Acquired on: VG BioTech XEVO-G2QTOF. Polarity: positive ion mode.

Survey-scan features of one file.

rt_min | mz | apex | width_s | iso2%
0.81 | 1090.985 | 4.5e2 | 1 | -
0.81 | 1172.460 | 4.4e2 | 1 | -
0.81 | 1426.335 | 4.0e2 | 1 | -
0.81 | 1495.618 | 3.5e2 | 1 | -
0.81 | 1257.902 | 3.1e2 | 2 | 75
0.81 | 1428.326 | 3.0e2 | 1 | -
0.81 | 210.881 | 8.1e2 | 2 | -
0.81 | 1217.441 | 7.4e2 | 1 | -
0.81 | 798.621 | 5.6e2 | 2 | -
0.81 | 714.652 | 5.4e2 | 3 | -
0.81 | 1133.963 | 5.1e2 | 1 | -
0.81 | 1413.002 | 4.6e2 | 1 | -
0.81 | 526.760 | 3.6e2 | 2 | -
0.81 | 1468.967 | 3.3e2 | 1 | -
0.81 | 1256.401 | 3.3e2 | 2 | -
0.82 | 1258.382 | 6.0e2 | 1 | -
0.82 | 1344.379 | 4.8e2 | 1 | -
0.82 | 1384.390 | 4.4e2 | 1 | -
0.82 | 1174.939 | 4.3e2 | 1 | -
0.82 | 1215.913 | 3.8e2 | 1 | -
0.82 | 1091.475 | 7.6e2 | 2 | -
0.82 | 1383.347 | 6.5e2 | 2 | -
0.82 | 1090.457 | 6.2e2 | 1 | -
0.82 | 1006.008 | 4.2e2 | 2 | -
0.82 | 1341.339 | 4.0e2 | 1 | -
0.82 | 1387.345 | 3.5e2 | 1 | -
0.82 | 1468.804 | 3.3e2 | 1 | -
0.82 | 1412.327 | 3.3e2 | 1 | 58
0.82 | 879.581 | 8.5e2 | 1 | -
0.82 | 1341.364 | 6.1e2 | 2 | -
0.82 | 630.691 | 5.6e2 | 2 | -
0.82 | 1466.299 | 4.4e2 | 2 | -
0.82 | 1426.308 | 4.4e2 | 2 | -
0.82 | 1175.466 | 3.7e2 | 2 | -
0.82 | 838.588 | 3.0e2 | 1 | -
0.82 | 210.883 | 8.5e2 | 2 | -
0.82 | 1302.393 | 5.9e2 | 1 | -
0.82 | 881.589 | 3.6e2 | 1 | -
0.82 | 882.565 | 7.0e2 | 0 | -
0.82 | 1176.432 | 5.3e2 | 1 | -
0.83 | 489.785 | 5.0e2 | 1 | -
0.83 | 1257.418 | 3.6e2 | 1 | -
0.83 | 632.642 | 3.6e2 | 1 | -
0.83 | 1215.388 | 3.6e2 | 1 | -
0.83 | 1046.509 | 7.5e2 | 1 | -
0.83 | 461.771 | 4.9e2 | 3 | -
0.83 | 1021.024 | 4.0e2 | 1 | -
0.83 | 936.060 | 3.7e2 | 1 | -
0.83 | 655.712 | 6.4e2 | 1 | -
0.83 | 965.523 | 5.5e2 | 1 | -
0.83 | 1062.012 | 5.3e2 | 1 | 40
0.83 | 993.554 | 4.3e2 | 1 | -
0.83 | 909.607 | 3.5e2 | 1 | -
0.83 | 895.079 | 3.2e2 | 1 | -
0.83 | 894.092 | 3.1e2 | 0 | -
0.83 | 603.766 | 6.4e2 | 1 | -
0.83 | 1132.472 | 6.4e2 | 1 | -
0.83 | 716.609 | 4.5e2 | 1 | -
0.83 | 251.030 | 4.2e2 | 1 | -
0.83 | 823.634 | 3.9e2 | 1 | -
0.83 | 739.678 | 3.7e2 | 1 | -
0.83 | 1103.984 | 3.1e2 | 1 | -
0.83 | 403.833 | 8.4e2 | 1 | -
0.83 | 632.655 | 6.1e2 | 1 | -
0.83 | 655.723 | 5.0e2 | 1 | -
0.83 | 293.845 | 5.0e2 | 1 | -
0.83 | 907.605 | 4.5e2 | 1 | -
0.83 | 657.710 | 3.2e2 | 1 | -
0.84 | 548.692 | 6.6e2 | 1 | -
0.84 | 418.729 | 5.8e2 | 0 | -
0.84 | 455.973 | 4.9e2 | 1 | -
0.84 | 600.785 | 4.7e2 | 1 | -
0.84 | 825.631 | 4.2e2 | 1 | -
0.84 | 1077.525 | 3.9e2 | 1 | -
0.84 | 602.779 | 3.4e2 | 1 | -
0.84 | 642.791 | 3.2e2 | 1 | -
0.84 | 634.649 | 4.5e2 | 1 | -
0.84 | 575.751 | 4.4e2 | 1 | -
0.84 | 519.808 | 3.1e2 | 1 | -
0.84 | 532.697 | 6.8e2 | 1 | -
0.84 | 351.882 | 6.1e2 | 1 | -
0.84 | 382.765 | 4.1e2 | 1 | -
0.84 | 630.794 | 4.0e2 | 1 | -
0.84 | 501.805 | 3.4e2 | 1 | -
0.84 | 323.872 | 3.3e2 | 1 | -
0.84 | 294.951 | 7.2e2 | 1 | -
0.84 | 534.698 | 5.7e2 | 1 | -
0.84 | 282.817 | 5.4e2 | 1 | -
0.84 | 249.919 | 4.5e2 | 1 | -
0.84 | 335.885 | 4.5e2 | 1 | -
0.84 | 267.918 | 3.8e2 | 1 | -
0.84 | 419.937 | 3.7e2 | 0 | -
0.84 | 409.792 | 3.3e2 | 1 | -
0.84 | 292.932 | 3.2e2 | 1 | -
0.84 | 264.937 | 8.5e2 | 1 | -
0.84 | 249.930 | 5.7e2 | 1 | -
0.84 | 207.204 | 4.4e2 | 1 | -
0.85 | 345.890 | 4.4e2 | 1 | -
0.85 | 308.949 | 3.6e2 | 1 | -
0.85 | 374.906 | 7.8e2 | 1 | -
0.85 | 195.976 | 5.9e2 | 1 | -
0.85 | 418.012 | 3.2e2 | 3 | -
0.85 | 360.104 | 3.1e2 | 1 | -
0.85 | 114.892 | 6.0e2 | 1 | -
0.85 | 213.075 | 3.6e2 | 1 | -
0.85 | 286.782 | 3.6e2 | 1 | -
0.85 | 296.066 | 5.9e2 | 1 | -
0.85 | 209.955 | 7.9e2 | 1 | -
0.85 | 383.844 | 6.3e2 | 1 | -
0.85 | 397.853 | 5.5e2 | 1 | -
0.85 | 161.128 | 3.8e2 | 2 | -
0.85 | 553.951 | 3.1e2 | 0 | -
0.86 | 484.706 | 7.4e2 | 1 | -
0.86 | 187.028 | 5.1e2 | 1 | -
0.86 | 160.097 | 4.9e2 | 1 | -
0.86 | 156.078 | 3.5e2 | 1 | -
0.86 | 383.072 | 3.3e2 | 2 | -
0.86 | 133.058 | 5.7e2 | 1 | -
0.86 | 175.144 | 3.9e2 | 2 | -
0.86 | 87.043 | 3.2e2 | 2 | -
0.86 | 448.751 | 3.1e2 | 1 | -
0.86 | 88.039 | 3.8e2 | 1 | -
0.86 | 484.689 | 3.3e2 | 1 | -
0.86 | 249.037 | 6.5e2 | 2 | -
0.86 | 350.769 | 4.6e2 | 1 | -
0.86 | 132.051 | 3.1e2 | 1 | -
0.86 | 287.137 | 3.1e2 | 1 | -
0.86 | 90.054 | 4.4e2 | 1 | -
0.86 | 382.084 | 4.0e2 | 2 | -
0.87 | 279.048 | 7.3e2 | 3 | -
0.87 | 116.033 | 5.4e2 | 1 | -
0.87 | 382.079 | 4.1e2 | 2 | -
0.87 | 206.101 | 3.9e2 | 1 | -
0.87 | 134.083 | 3.9e2 | 1 | -
0.87 | 434.918 | 3.7e2 | 2 | -
0.87 | 132.064 | 3.6e2 | 1 | -
0.87 | 133.062 | 3.4e2 | 1 | -
0.87 | 312.814 | 3.3e2 | 1 | -
0.87 | 131.034 | 4.6e2 | 2 | -
0.87 | 81.035 | 3.8e2 | 2 | -
0.88 | 221.041 | 4.0e2 | 1 | -
0.88 | 114.055 | 3.0e2 | 2 | -
0.88 | 408.098 | 3.1e2 | 1 | -
0.88 | 170.057 | 3.1e2 | 2 | -
0.88 | 177.105 | 8.0e2 | 1 | -
0.88 | 325.114 | 6.7e2 | 1 | -
0.88 | 336.954 | 5.7e2 | 1 | -
0.88 | 329.004 | 4.3e2 | 1 | -
0.88 | 295.115 | 3.6e2 | 0 | -
0.88 | 163.066 | 3.6e2 | 1 | -
0.88 | 90.055 | 3.5e2 | 1 | -
0.88 | 181.072 | 3.0e2 | 1 | -
0.88 | 70.066 | 3.8e2 | 2 | -
0.88 | 336.945 | 6.5e2 | 1 | -
0.89 | 150.064 | 5.4e2 | 2 | -
0.89 | 429.937 | 3.9e2 | 1 | -
0.89 | 357.241 | 3.1e2 | 1 | -
0.89 | 134.080 | 6.8e2 | 2 | -
0.89 | 328.122 | 4.7e2 | 2 | -
0.89 | 262.041 | 3.4e2 | 3 | -
0.90 | 118.086 | 6.7e2 | 2 | -
0.90 | 174.884 | 5.8e2 | 2 | -
0.90 | 173.020 | 4.0e2 | 3 | -
0.90 | 532.853 | 3.9e2 | 1 | -
0.90 | 325.012 | 3.2e2 | 1 | -
0.90 | 408.092 | 3.1e2 | 1 | -
0.90 | 204.086 | 7.2e2 | 2 | -
0.90 | 134.046 | 4.5e2 | 1 | -
0.91 | 247.056 | 7.9e2 | 2 | -
0.91 | 207.004 | 4.1e2 | 4 | -
0.91 | 411.924 | 7.8e2 | 2 | -
0.91 | 513.027 | 3.7e2 | 2 | -
0.91 | 120.082 | 3.2e2 | 1 | -
0.91 | 331.954 | 7.5e2 | 1 | -
0.91 | 332.965 | 6.2e2 | 1 | -
0.91 | 430.938 | 5.1e2 | 2 | -
0.91 | 140.992 | 4.5e2 | 1 | -
0.91 | 243.026 | 8.2e2 | 4 | -
0.91 | 233.981 | 6.4e2 | 3 | -
0.91 | 202.947 | 4.6e2 | 1 | -
0.92 | 467.887 | 4.3e2 | 2 | -
0.92 | 353.082 | 5.6e2 | 1 | -
0.92 | 313.947 | 4.9e2 | 1 | -
0.92 | 166.085 | 4.1e2 | 3 | -
0.92 | 369.907 | 4.0e2 | 1 | -
0.92 | 215.970 | 3.5e2 | 2 | -
0.92 | 286.142 | 3.1e2 | 0 | -
0.92 | 158.960 | 3.6e2 | 1 | -
0.92 | 202.951 | 6.5e2 | 2 | -
0.92 | 332.960 | 5.3e2 | 1 | -
0.92 | 130.965 | 4.3e2 | 1 | -
0.92 | 131.054 | 3.4e2 | 1 | -
0.92 | 295.938 | 3.2e2 | 1 | -
0.92 | 467.879 | 4.2e2 | 1 | -
0.92 | 293.062 | 4.7e2 | 1 | -
0.93 | 117.074 | 6.6e2 | 2 | -
0.93 | 134.044 | 5.5e2 | 4 | -
0.93 | 458.191 | 5.4e2 | 1 | -
0.93 | 411.918 | 5.3e2 | 0 | -
0.93 | 517.004 | 4.7e2 | 1 | -
